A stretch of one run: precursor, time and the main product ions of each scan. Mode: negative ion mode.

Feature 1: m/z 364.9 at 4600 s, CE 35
306.8   2.8
320.1   11.1
320.8   100.0
321.8   11.4
334.7   4.2

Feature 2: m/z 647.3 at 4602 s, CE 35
297.0   7.7
341.1   4.9
427.1   5.2
429.1   100.0
430.1   16.0
431.2   6.3
602.3   2.9
603.0   6.6

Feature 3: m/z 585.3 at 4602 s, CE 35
235.1   13.2
367.1   100.0
368.3   16.9
409.2   15.7
410.2   8.2
521.2   12.4
538.7   9.0
539.9   12.8
541.1   26.9
542.1   8.2

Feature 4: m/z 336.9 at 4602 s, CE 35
147.0   8.9
190.9   100.0
191.9   6.0
262.8   2.9
291.1   2.1
292.0   8.9
292.8   66.5
293.7   7.0
319.7   2.0

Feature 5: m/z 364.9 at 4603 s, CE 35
306.7   3.2
320.7   100.0
321.7   13.6
334.6   3.4

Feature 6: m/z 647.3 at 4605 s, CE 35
297.1   8.1
341.2   6.5
427.0   5.8
429.1   100.0
430.1   24.7
431.0   7.5
573.0   4.4
602.3   10.9
603.0   14.3
604.1   5.8

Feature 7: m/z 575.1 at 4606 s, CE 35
485.4   2.3
487.2   3.6
500.8   15.9
502.0   3.8
519.0   9.1
527.1   2.4
528.9   18.6
530.1   5.8
530.9   100.0
532.0   39.3

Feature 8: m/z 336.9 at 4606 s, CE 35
146.9   13.9
181.1   2.3
190.2   10.2
190.9   100.0
192.0   10.0
247.8   2.7
282.9   3.1
292.6   90.5
293.8   12.6
336.8   2.4

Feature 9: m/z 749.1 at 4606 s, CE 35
501.0   5.3
501.7   7.6
675.1   8.5
690.9   4.3
702.8   6.3
703.6   70.0
704.9   100.0
705.9   47.0
707.0   4.3
730.0   5.0

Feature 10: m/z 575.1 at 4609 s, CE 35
457.2   2.8
463.8   2.4
501.0   9.8
502.0   5.7
519.1   7.6
528.5   5.9
529.2   18.2
530.4   14.3
531.0   100.0
532.1   42.7

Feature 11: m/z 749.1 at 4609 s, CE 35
454.6   3.9
499.9   3.3
501.1   8.9
519.1   4.2
674.8   9.0
703.2   45.3
704.1   23.3
704.9   100.0
706.0   35.4
729.8   3.3

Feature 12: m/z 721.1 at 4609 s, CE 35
574.2   6.0
575.2   15.3
576.1   11.5
646.8   37.4
648.0   7.5
660.8   12.7
675.0   28.6
675.8   15.5
676.8   100.0
677.9   26.8

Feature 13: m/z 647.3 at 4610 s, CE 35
343.2   4.8
420.0   9.1
427.2   7.3
429.1   100.0
430.2   23.9
495.0   4.8
600.8   5.6
602.9   39.0
604.0   16.8
628.8   7.4

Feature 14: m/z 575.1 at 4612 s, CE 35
424.2   4.5
475.0   5.4
486.5   4.3
501.1   17.0
518.9   11.3
523.1   5.0
529.0   37.2
530.2   17.5
531.0   100.0
532.1   29.5

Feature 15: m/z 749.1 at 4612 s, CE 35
495.0   4.6
608.4   7.0
682.1   10.5
691.3   6.0
702.5   6.2
703.1   17.6
705.0   100.0
706.1   21.0
712.2   7.5
713.1   5.3

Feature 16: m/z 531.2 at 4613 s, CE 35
451.0   25.2
457.4   17.4
474.9   19.8
488.1   18.6
500.9   100.0
502.2   20.5
515.0   21.7
516.8   16.2
519.1   23.3
527.1   23.7

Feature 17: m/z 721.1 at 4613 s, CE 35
267.7   37.4
369.8   63.6
390.1   94.4
458.2   34.6
459.0   66.1
598.2   32.2
661.8   100.0
664.8   47.4
675.9   42.1
711.6   99.7

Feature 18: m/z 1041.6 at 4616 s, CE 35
545.2   10.6
587.1   9.4
631.2   100.0
637.3   4.3
819.5   2.8
856.6   8.2
857.3   73.6
953.1   2.7
995.6   9.3
1025.2   2.7

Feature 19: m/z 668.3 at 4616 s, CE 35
262.2   100.0
405.0   19.9
447.0   90.2
448.1   28.5
465.0   30.2
608.7   44.9
609.7   12.1
610.4   22.5
622.1   28.0
625.9   31.3

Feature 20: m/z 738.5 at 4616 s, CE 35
279.2   100.0
280.3   17.6
476.3   10.0
625.8   6.4
660.2   4.9
669.2   12.6
673.1   7.5
692.7   9.7
718.7   5.7
738.3   8.1

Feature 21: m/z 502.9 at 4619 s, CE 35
258.9   10.7
260.8   10.2
280.8   4.6
316.9   23.7
318.9   24.5
442.8   54.2
444.1   14.8
444.8   100.0
445.9   15.0
458.8   6.9

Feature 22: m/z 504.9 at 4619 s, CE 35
260.9   13.0
282.9   4.4
316.8   4.5
318.8   34.8
320.9   13.2
444.8   100.0
445.8   12.8
446.8   69.7
447.8   9.5
458.8   7.0

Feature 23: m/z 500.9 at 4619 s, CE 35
258.7   11.1
280.8   4.6
316.8   30.7
317.8   2.3
442.8   100.0
443.8   13.4
444.8   2.1
456.7   7.6

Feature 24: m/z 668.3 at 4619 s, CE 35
262.1   44.1
405.1   14.4
447.0   57.8
448.0   10.6
465.1   18.6
608.7   100.0
609.7   32.1
610.7   89.2
611.8   12.0
626.0   17.4

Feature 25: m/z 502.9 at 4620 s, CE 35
258.9   8.9
260.8   10.6
316.8   23.9
318.9   24.0
442.7   51.6
444.7   100.0
445.8   14.3
446.9   5.3
456.7   3.6
458.8   6.4

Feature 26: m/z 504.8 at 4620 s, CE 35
260.8   11.6
262.9   6.2
316.9   6.3
318.9   34.2
320.8   10.7
444.7   100.0
445.8   18.3
446.8   60.0
447.8   12.4
458.7   7.4

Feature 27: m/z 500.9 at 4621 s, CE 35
258.9   14.6
260.7   2.6
280.9   7.9
316.7   32.7
317.9   4.0
318.9   6.1
442.7   100.0
443.7   18.1
444.9   20.9
456.8   8.6

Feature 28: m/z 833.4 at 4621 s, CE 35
589.8   8.8
591.9   2.5
599.3   100.0
600.3   28.6
775.3   3.0

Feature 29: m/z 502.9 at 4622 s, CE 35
258.8   9.1
260.8   11.6
316.8   26.4
318.8   25.8
442.8   56.2
443.7   10.8
444.8   100.0
445.8   14.3
446.8   8.4
458.8   7.0

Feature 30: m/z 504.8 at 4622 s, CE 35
260.8   11.6
262.9   6.4
316.9   6.2
318.8   36.4
320.8   13.6
444.7   100.0
445.9   18.0
446.7   62.8
447.7   9.4
458.6   7.0

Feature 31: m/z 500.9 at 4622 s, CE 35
258.8   11.8
280.9   4.7
316.8   31.0
317.7   3.5
442.8   100.0
443.7   17.0
444.8   8.5
456.7   8.3

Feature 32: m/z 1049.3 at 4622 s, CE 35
321.9   2.4
465.2   6.4
506.9   14.4
524.8   19.0
608.2   2.2
625.8   6.8
668.1   81.2
710.0   100.0
727.8   19.4
828.7   2.7

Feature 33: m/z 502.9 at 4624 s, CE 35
258.8   11.6
260.9   12.1
316.7   23.6
318.8   23.8
442.8   55.6
443.9   8.5
444.8   100.0
445.8   13.9
446.9   5.7
458.8   6.3

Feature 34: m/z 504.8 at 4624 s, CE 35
260.9   13.6
262.9   5.8
316.8   5.5
318.8   36.7
320.8   13.7
444.8   100.0
446.0   19.1
446.8   67.3
447.9   9.4
458.8   6.8

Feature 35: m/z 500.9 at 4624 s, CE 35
258.8   13.6
280.9   5.2
316.8   32.1
317.8   2.7
442.8   100.0
443.7   15.7
444.8   9.8
456.7   8.9
457.8   2.3

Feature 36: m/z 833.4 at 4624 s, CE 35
589.9   2.1
599.3   100.0
600.4   31.9
775.2   2.1

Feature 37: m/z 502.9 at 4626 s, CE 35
258.8   7.8
260.8   10.0
316.8   24.3
318.8   26.4
442.8   57.1
443.8   10.1
444.8   100.0
445.8   13.9
456.7   4.6
458.8   7.7

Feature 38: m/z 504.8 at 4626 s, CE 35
260.8   16.5
262.9   6.6
282.8   5.5
318.8   33.5
320.7   14.5
444.7   100.0
445.9   20.6
446.8   68.0
447.8   12.1
458.7   8.7

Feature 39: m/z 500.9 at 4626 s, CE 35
258.8   14.3
280.9   4.9
316.8   32.8
317.9   2.4
442.7   100.0
443.8   16.7
444.8   5.0
456.7   7.7

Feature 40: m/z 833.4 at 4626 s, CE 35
599.3   100.0
600.4   26.2

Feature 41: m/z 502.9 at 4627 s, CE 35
258.7   13.1
260.9   15.1
316.8   27.3
318.8   27.9
442.7   51.7
444.0   15.7
444.7   100.0
445.8   17.8
446.8   7.7
458.8   7.9

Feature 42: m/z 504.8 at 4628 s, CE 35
260.8   11.8
316.9   5.0
318.8   34.9
320.8   12.5
444.8   100.0
445.8   13.9
446.7   63.1
447.7   9.6
458.7   6.0
460.7   5.5

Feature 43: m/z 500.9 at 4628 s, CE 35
258.8   13.5
280.9   6.0
316.8   31.2
318.0   3.0
318.9   3.8
442.8   100.0
443.9   16.4
444.8   16.3
456.8   6.8

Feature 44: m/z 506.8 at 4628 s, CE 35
261.0   5.3
262.8   11.4
318.8   12.8
320.9   27.3
322.9   4.5
446.8   100.0
447.8   14.5
448.8   34.0
449.8   4.8
460.7   7.2

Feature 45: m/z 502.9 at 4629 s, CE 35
258.8   10.3
260.9   10.9
316.8   23.6
318.9   26.2
442.8   56.3
443.8   9.2
444.8   100.0
445.8   15.3
456.7   4.8
458.7   8.8

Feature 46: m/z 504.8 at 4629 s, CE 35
260.9   14.5
262.8   7.2
318.8   34.4
320.8   15.6
444.7   100.0
445.7   14.3
446.8   70.0
447.8   11.7
458.7   7.0
460.8   5.6

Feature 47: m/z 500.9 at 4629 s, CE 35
258.8   13.8
280.9   5.2
316.8   32.7
317.9   2.1
442.8   100.0
443.8   15.3
444.7   6.2
456.7   9.0
457.8   2.1

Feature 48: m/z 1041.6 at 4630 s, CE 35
545.3   5.3
587.3   5.8
631.2   100.0
857.2   99.2

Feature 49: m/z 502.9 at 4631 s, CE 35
258.8   9.9
260.9   10.8
280.9   4.8
316.8   25.6
318.9   24.4
442.8   55.2
444.0   13.0
444.8   100.0
445.8   14.5
458.8   7.6

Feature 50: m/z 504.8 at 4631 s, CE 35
260.9   12.2
262.9   6.0
316.9   6.7
318.9   31.8
320.8   13.6
444.8   100.0
445.9   15.9
446.8   66.8
447.8   12.0
458.7   8.0

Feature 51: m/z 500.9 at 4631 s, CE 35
258.9   14.9
280.9   5.5
316.7   35.5
317.8   2.3
318.8   3.2
442.8   100.0
443.7   18.0
444.8   12.0
456.7   7.8
457.8   2.1

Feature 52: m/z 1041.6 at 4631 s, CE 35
545.3   3.4
587.2   4.7
631.3   95.5
857.2   100.0
993.9   2.8
995.3   2.1

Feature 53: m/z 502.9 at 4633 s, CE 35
258.9   9.9
260.8   11.7
316.8   26.8
318.8   26.9
442.8   55.3
443.8   7.4
444.8   100.0
445.7   13.1
446.9   6.2
456.8   7.3

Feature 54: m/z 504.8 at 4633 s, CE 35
260.8   15.9
262.8   5.8
316.8   5.4
318.9   32.7
320.8   14.7
444.8   100.0
445.8   14.1
446.8   67.1
447.8   8.4
458.9   7.7

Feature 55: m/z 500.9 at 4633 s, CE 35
258.8   12.7
280.9   5.3
316.8   32.4
318.9   2.3
442.7   100.0
443.8   15.3
444.9   11.9
456.8   10.2

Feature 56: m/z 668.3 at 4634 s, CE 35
262.0   75.8
405.0   22.9
447.0   100.0
448.0   18.0
464.9   34.5
608.7   79.0
609.8   24.7
610.7   68.9
611.8   23.1
626.0   29.4

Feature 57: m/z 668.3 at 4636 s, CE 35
262.0   74.0
405.1   22.7
447.0   92.2
448.1   18.8
465.0   39.1
608.7   100.0
609.7   20.7
610.7   81.4
611.7   26.5
626.1   28.8

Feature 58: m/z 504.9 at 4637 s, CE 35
260.8   16.1
262.9   6.2
316.9   6.2
318.8   35.7
320.8   13.5
444.8   100.0
445.7   16.1
446.7   70.8
447.8   10.5
458.7   7.8

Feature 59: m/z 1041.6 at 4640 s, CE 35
545.1   3.8
587.3   2.2
631.2   89.5
850.6   2.5
857.3   100.0
972.6   2.2
995.3   2.4

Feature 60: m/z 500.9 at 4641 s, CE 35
258.8   14.1
280.9   6.0
316.7   33.8
317.8   2.2
318.9   2.2
442.8   100.0
443.7   16.1
444.9   9.6
456.9   8.0

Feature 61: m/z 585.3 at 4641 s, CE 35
215.1   5.0
235.0   10.0
349.2   5.3
367.2   100.0
368.2   21.9
409.1   25.1
410.1   4.4
421.1   4.2

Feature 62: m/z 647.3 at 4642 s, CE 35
297.1   7.5
341.0   5.8
427.1   4.9
429.1   100.0
430.1   19.2
431.0   6.8

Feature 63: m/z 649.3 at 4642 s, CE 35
297.0   7.7
299.0   2.8
341.0   6.3
343.0   3.4
427.0   5.9
429.0   100.0
430.0   23.5
431.0   55.2
432.1   8.7

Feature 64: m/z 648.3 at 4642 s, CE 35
297.0   7.0
299.1   2.9
341.0   7.5
343.1   2.5
427.1   5.7
429.0   100.0
430.0   25.6
431.0   44.9

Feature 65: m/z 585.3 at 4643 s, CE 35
215.0   3.9
235.2   6.3
349.2   3.9
367.1   100.0
368.2   18.8
409.1   17.6
410.0   4.0
421.2   4.2

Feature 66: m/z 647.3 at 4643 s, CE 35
297.0   7.0
341.0   6.3
426.9   6.9
429.1   100.0
430.0   22.7
431.1   5.7
601.2   5.3
602.4   2.3
603.1   2.9

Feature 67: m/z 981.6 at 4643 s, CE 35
657.0   8.7
675.1   2.3
935.1   100.0

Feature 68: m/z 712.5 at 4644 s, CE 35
255.3   12.3
271.3   9.8
277.1   34.1
278.3   9.4
507.0   14.6
524.8   9.1
532.4   100.0
533.3   29.8
550.3   51.1
551.3   10.4

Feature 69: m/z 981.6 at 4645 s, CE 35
657.2   7.4
675.1   2.1
935.1   100.0

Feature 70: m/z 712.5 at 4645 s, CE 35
255.3   8.0
271.2   5.2
277.2   26.5
452.3   5.9
532.3   100.0
533.4   24.6
550.4   52.7
551.4   12.1
625.5   3.5
694.8   3.9

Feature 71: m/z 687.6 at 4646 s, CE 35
253.1   9.9
255.3   3.2
281.2   3.0
641.5   100.0
642.4   2.1

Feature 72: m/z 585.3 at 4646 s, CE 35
235.1   9.2
349.1   4.3
367.1   100.0
368.2   25.2
409.2   20.9
410.1   4.8
519.4   4.4
539.1   4.6
540.0   4.2
541.3   6.1

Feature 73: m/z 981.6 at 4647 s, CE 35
657.0   8.3
935.0   100.0

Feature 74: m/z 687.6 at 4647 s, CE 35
253.3   7.7
255.3   3.1
281.3   2.8
641.5   100.0

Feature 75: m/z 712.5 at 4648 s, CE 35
255.2   6.5
271.2   8.6
277.2   19.1
278.2   2.9
452.3   3.4
507.1   2.2
532.3   100.0
533.4   29.6
550.4   54.5
551.4   13.0

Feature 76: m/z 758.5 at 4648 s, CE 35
519.3   2.6
688.3   14.6
689.3   5.8
712.3   100.0

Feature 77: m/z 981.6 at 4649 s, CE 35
657.0   7.4
935.1   100.0

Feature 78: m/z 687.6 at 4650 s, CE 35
253.2   7.2
255.3   2.6
281.3   2.1
641.5   100.0

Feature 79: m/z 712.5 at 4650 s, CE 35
255.3   10.0
271.2   7.0
277.3   26.0
278.3   3.1
452.2   3.0
532.4   100.0
533.4   22.3
550.4   45.4
551.5   14.1
693.2   2.5

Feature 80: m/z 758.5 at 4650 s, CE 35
688.3   7.5
689.4   2.4
712.3   100.0

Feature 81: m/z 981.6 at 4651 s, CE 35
657.0   9.2
675.1   2.3
935.0   100.0

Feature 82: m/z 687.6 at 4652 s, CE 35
253.2   6.9
641.5   100.0

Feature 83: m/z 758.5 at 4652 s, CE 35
688.4   8.1
689.5   3.4
712.3   100.0

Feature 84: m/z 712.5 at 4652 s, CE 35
255.1   6.1
271.2   8.3
277.2   19.6
278.3   4.4
452.1   4.5
506.9   2.2
532.4   100.0
533.4   25.8
550.4   61.2
551.4   9.9

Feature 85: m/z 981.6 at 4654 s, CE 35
657.1   10.1
675.1   2.2
935.1   100.0

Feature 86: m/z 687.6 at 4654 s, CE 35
253.3   6.1
255.2   2.5
281.2   2.2
641.5   100.0

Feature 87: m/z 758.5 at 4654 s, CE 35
688.3   6.5
689.3   2.2
712.3   100.0

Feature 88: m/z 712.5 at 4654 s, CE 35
255.2   4.2
271.3   6.8
277.2   23.7
278.3   4.8
452.3   5.5
532.3   100.0
533.5   28.4
550.4   56.6
551.5   14.5

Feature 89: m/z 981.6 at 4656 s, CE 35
657.0   8.8
935.1   100.0

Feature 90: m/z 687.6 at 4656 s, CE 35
253.3   5.4
281.2   2.2
641.5   100.0
642.4   2.4

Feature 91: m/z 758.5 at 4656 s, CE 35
688.3   4.1
712.3   100.0

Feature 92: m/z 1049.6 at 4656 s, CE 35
935.0   3.7
957.1   2.2
981.1   2.9
1001.2   3.2
1002.6   13.3
1003.2   100.0

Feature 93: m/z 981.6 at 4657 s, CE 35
657.0   10.6
675.0   2.1
935.1   100.0

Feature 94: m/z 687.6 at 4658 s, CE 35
253.1   6.0
255.2   2.2
641.5   100.0

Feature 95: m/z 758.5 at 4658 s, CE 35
688.3   5.2
689.3   2.6
702.6   2.2
712.3   100.0

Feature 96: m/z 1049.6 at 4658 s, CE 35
957.0   3.4
981.1   3.3
1002.4   7.8
1003.1   100.0

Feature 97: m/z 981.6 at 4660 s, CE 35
657.1   8.7
675.1   2.1
935.1   100.0

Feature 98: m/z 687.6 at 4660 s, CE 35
253.2   5.6
641.5   100.0

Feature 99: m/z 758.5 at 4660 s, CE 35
688.3   5.6
689.4   2.4
712.3   100.0

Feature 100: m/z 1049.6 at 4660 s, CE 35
935.2   2.3
957.1   5.1
981.2   4.5
1001.1   2.6
1002.5   7.8
1003.1   100.0

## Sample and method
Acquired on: Thermo Scientific LTQ FT
Accession: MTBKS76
